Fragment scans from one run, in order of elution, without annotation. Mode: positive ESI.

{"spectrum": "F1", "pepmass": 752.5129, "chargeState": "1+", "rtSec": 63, "data": [[277.1794, 10], [548.3118, 13], [615.9847, 15], [617.1209, 19], [617.7429, 12], [635.7798, 13], [652.8851, 17], [684.0391, 32], [684.9068, 10], [693.6935, 18], [716.1725, 12], [733.7267, 14], [734.2828, 31], [735.0673, 100]]}

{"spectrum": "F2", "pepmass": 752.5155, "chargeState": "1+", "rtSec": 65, "data": [[616.3999, 21], [623.2827, 25], [626.1203, 12], [636.2352, 19], [651.1849, 14], [680.2208, 13], [684.1837, 31], [694.6862, 18], [695.3512, 17], [705.8541, 20], [713.8615, 12], [721.1547, 19], [734.0812, 30], [735.0063, 100]]}

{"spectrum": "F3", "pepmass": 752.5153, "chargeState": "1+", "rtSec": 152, "data": [[315.1206, 5], [490.7171, 5], [562.2941, 5], [614.3714, 7], [636.1146, 6], [653.7828, 10], [671.2650, 9], [688.7122, 6], [705.9968, 29], [708.5305, 5], [721.8843, 5], [734.0262, 31], [734.9911, 100], [735.6262, 11]]}

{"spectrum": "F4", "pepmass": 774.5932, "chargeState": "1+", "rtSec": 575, "data": [[283.0592, 6], [420.2446, 7], [714.9678, 9], [727.9022, 21], [739.1204, 5], [753.8201, 7], [756.1563, 22], [757.1644, 100], [764.2250, 5]]}

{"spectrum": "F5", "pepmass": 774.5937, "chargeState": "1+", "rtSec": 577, "data": [[376.7910, 6], [397.0312, 6], [445.2002, 5], [602.1163, 7], [644.5051, 8], [659.8166, 7], [666.8710, 7], [688.9061, 10], [713.8050, 16], [727.4955, 10], [731.6092, 5], [737.8286, 7], [756.3410, 35], [757.0952, 100]]}

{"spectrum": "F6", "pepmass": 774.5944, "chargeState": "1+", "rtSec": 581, "data": [[266.8617, 11], [294.8816, 15], [371.1288, 10], [547.2839, 20], [669.0203, 17], [676.3609, 12], [727.9798, 26], [731.6109, 11], [738.4291, 10], [743.2535, 12], [744.6086, 10], [756.1346, 35], [756.8816, 100], [757.4077, 49]]}

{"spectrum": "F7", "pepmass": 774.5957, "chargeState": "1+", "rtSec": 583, "data": [[342.9810, 19], [444.7951, 14], [477.9662, 12], [516.0530, 10], [546.8796, 10], [585.0432, 9], [625.3616, 9], [633.4513, 11], [657.4158, 16], [713.1143, 11], [728.0467, 11], [755.8002, 52], [756.5995, 100], [757.1969, 89]]}

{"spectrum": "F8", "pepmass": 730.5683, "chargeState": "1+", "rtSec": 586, "data": [[371.0692, 17], [444.8367, 11], [536.1118, 11], [604.4473, 7], [644.7927, 9], [669.7368, 18], [671.2950, 11], [683.4599, 12], [684.1360, 10], [694.8481, 18], [696.7943, 8], [709.9113, 46], [712.3945, 69], [713.2186, 100]]}

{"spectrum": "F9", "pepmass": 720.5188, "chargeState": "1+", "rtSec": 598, "data": [[482.8630, 15], [524.9750, 11], [563.1499, 25], [573.4503, 13], [584.3287, 13], [598.9631, 100], [623.0451, 16], [655.9436, 11], [662.1306, 20], [673.6976, 20], [677.9961, 20], [684.3340, 17], [702.1830, 67], [702.9391, 31]]}

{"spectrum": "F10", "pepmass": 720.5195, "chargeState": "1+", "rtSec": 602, "data": [[239.0004, 25], [372.7943, 16], [406.2000, 16], [562.1105, 15], [585.1993, 28], [598.5459, 100], [599.2399, 27], [610.0299, 16], [614.1395, 14], [661.1531, 17], [674.0385, 14], [676.1993, 13], [702.5181, 32], [703.0771, 19]]}

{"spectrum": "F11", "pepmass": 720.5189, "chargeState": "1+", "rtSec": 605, "data": [[278.2822, 8], [448.0381, 9], [562.0736, 13], [586.0344, 9], [598.9041, 33], [602.9933, 17], [656.8021, 9], [660.7035, 13], [675.6293, 13], [678.1018, 23], [678.6276, 10], [699.9609, 12], [702.2213, 100], [704.0481, 13]]}

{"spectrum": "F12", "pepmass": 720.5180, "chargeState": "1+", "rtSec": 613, "data": [[429.9638, 14], [524.9527, 20], [525.5054, 17], [530.6108, 15], [562.0406, 13], [598.8007, 68], [610.1110, 11], [673.9542, 14], [682.8755, 17], [684.3521, 32], [700.4655, 13], [702.0605, 43], [702.9523, 100], [703.8305, 37]]}

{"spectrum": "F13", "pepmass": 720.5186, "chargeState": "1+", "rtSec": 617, "data": [[402.2537, 29], [534.4889, 36], [562.0049, 26], [563.0292, 18], [567.0601, 20], [590.4354, 32], [594.6595, 28], [598.8453, 100], [605.7842, 28], [660.2544, 29], [674.0056, 38], [701.8940, 78], [702.5211, 23], [703.0213, 36]]}

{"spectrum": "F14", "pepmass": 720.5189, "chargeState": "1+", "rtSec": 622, "data": [[495.9715, 14], [507.2239, 12], [545.9514, 12], [565.3521, 18], [574.7825, 13], [579.0314, 28], [599.0093, 100], [661.4089, 13], [673.6805, 24], [677.9793, 29], [682.9908, 30], [684.5433, 31], [702.4706, 73], [706.0441, 13]]}

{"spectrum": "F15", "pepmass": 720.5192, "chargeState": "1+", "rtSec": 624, "data": [[525.0272, 15], [562.0380, 46], [590.0309, 15], [591.3591, 28], [598.2761, 22], [598.9686, 100], [610.1263, 13], [674.9570, 18], [683.8828, 24], [699.8215, 31], [700.8638, 35], [702.0352, 78], [702.7242, 35], [703.9530, 20]]}

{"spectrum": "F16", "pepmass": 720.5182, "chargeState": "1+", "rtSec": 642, "data": [[478.1960, 8], [568.3068, 10], [579.1163, 8], [590.4710, 8], [598.9945, 27], [605.2944, 8], [621.9889, 14], [659.9465, 12], [674.1216, 36], [677.8536, 11], [683.7543, 14], [685.1774, 24], [702.3690, 100], [703.2103, 13]]}

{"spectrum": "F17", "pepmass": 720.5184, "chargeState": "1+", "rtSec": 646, "data": [[524.4688, 25], [525.1269, 7], [599.0008, 25], [600.0932, 13], [601.2916, 8], [621.1937, 8], [673.8931, 26], [677.3881, 8], [678.0719, 16], [683.8085, 13], [687.5757, 13], [702.0482, 100], [703.8027, 11], [710.7075, 9]]}

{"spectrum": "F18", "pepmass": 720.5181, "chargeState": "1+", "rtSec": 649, "data": [[562.2021, 14], [577.2635, 17], [579.3333, 18], [599.0120, 89], [616.3922, 12], [623.2020, 12], [656.5645, 15], [667.3657, 17], [674.3189, 40], [676.2908, 15], [677.8508, 18], [683.8227, 21], [700.8655, 16], [702.2616, 100]]}

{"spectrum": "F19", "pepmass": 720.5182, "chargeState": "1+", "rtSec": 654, "data": [[276.8016, 20], [339.2166, 20], [458.8772, 19], [481.2916, 22], [562.1260, 22], [562.8643, 30], [585.0385, 18], [599.7022, 23], [615.7727, 23], [651.7093, 20], [662.6193, 19], [673.1187, 20], [673.8018, 37], [702.2800, 100]]}

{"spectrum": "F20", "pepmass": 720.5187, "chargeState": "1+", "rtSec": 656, "data": [[425.2010, 11], [577.7756, 9], [598.8934, 71], [603.8734, 12], [607.2117, 8], [620.9686, 10], [635.5305, 13], [674.5781, 15], [677.7047, 10], [679.0261, 9], [702.1447, 100], [703.2508, 16], [703.7901, 9], [710.8619, 15]]}

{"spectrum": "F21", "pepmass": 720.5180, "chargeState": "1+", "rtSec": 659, "data": [[546.2818, 27], [567.9428, 11], [584.3253, 17], [588.2933, 9], [591.6161, 10], [598.7493, 38], [599.2628, 52], [600.7816, 10], [636.1405, 10], [678.8757, 13], [684.2530, 25], [684.9534, 23], [702.2857, 100], [703.0355, 15]]}

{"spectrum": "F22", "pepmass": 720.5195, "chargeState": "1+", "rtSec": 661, "data": [[305.8805, 10], [533.9709, 9], [598.7044, 31], [599.2574, 15], [602.8765, 9], [636.1157, 9], [642.6582, 17], [661.2812, 11], [662.0256, 11], [673.9894, 33], [676.7981, 10], [680.6934, 9], [684.1296, 14], [702.2535, 100]]}

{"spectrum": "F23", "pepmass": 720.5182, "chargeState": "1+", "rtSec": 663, "data": [[323.2047, 11], [347.1400, 9], [490.1980, 9], [562.9898, 13], [584.1528, 22], [597.5327, 11], [598.6777, 36], [599.2770, 11], [638.9320, 17], [651.2589, 16], [657.1227, 13], [673.9145, 22], [702.2161, 100], [703.2583, 38]]}

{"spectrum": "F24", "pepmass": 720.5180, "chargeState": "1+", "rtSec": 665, "data": [[515.8715, 11], [546.2030, 20], [549.5258, 12], [575.2831, 20], [588.8766, 11], [599.0744, 30], [631.1276, 17], [635.1084, 14], [666.4586, 17], [673.8690, 43], [679.0569, 12], [701.9995, 100], [702.5681, 96], [703.4899, 31]]}

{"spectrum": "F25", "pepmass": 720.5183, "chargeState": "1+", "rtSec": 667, "data": [[311.2838, 15], [563.3163, 15], [583.3444, 16], [598.1004, 15], [598.9125, 56], [656.6994, 13], [660.1537, 30], [661.0309, 14], [673.8832, 13], [678.0598, 16], [683.6856, 17], [701.8191, 46], [702.3630, 100], [710.7592, 44]]}

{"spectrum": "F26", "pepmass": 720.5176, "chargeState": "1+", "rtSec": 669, "data": [[496.0275, 11], [524.1908, 11], [562.2069, 12], [598.7985, 69], [601.1089, 20], [611.2851, 9], [625.1299, 31], [660.9368, 24], [662.2272, 17], [673.7036, 18], [674.2906, 13], [675.1218, 10], [702.1978, 100], [704.0497, 13]]}

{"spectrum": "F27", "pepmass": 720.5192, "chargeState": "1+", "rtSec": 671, "data": [[393.3742, 17], [431.2984, 14], [432.1103, 14], [562.2469, 21], [570.9426, 14], [598.1233, 28], [599.0724, 94], [600.2259, 20], [610.1962, 21], [643.0461, 19], [675.1423, 20], [702.1058, 100], [702.7646, 48], [708.9445, 19]]}

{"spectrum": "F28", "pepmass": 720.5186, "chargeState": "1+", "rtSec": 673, "data": [[430.3911, 9], [524.2691, 23], [562.1288, 12], [569.0886, 10], [588.9660, 12], [597.6326, 9], [598.9747, 100], [599.8745, 19], [620.9581, 16], [637.4573, 15], [657.3006, 27], [683.9951, 47], [702.1876, 80], [702.8121, 40]]}

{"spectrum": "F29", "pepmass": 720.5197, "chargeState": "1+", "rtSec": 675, "data": [[548.4078, 31], [562.0315, 14], [587.0315, 13], [598.8246, 100], [600.2166, 46], [614.9867, 26], [656.6909, 15], [657.3222, 26], [673.9734, 30], [674.6682, 14], [677.8773, 24], [700.2224, 17], [702.1558, 58], [702.8875, 93]]}

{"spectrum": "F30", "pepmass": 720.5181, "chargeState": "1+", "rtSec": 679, "data": [[399.7914, 7], [447.4646, 7], [476.1778, 9], [479.9249, 15], [563.2422, 19], [568.2085, 13], [598.7825, 13], [646.9543, 7], [672.1312, 7], [673.6302, 32], [684.3849, 7], [700.1107, 8], [701.9772, 100], [702.9376, 8]]}

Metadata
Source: Homo sapiens
Preparation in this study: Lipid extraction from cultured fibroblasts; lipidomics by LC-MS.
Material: fibroblast cells
Genotype: PEX11 knockdown
Treatment: mock infection
Title: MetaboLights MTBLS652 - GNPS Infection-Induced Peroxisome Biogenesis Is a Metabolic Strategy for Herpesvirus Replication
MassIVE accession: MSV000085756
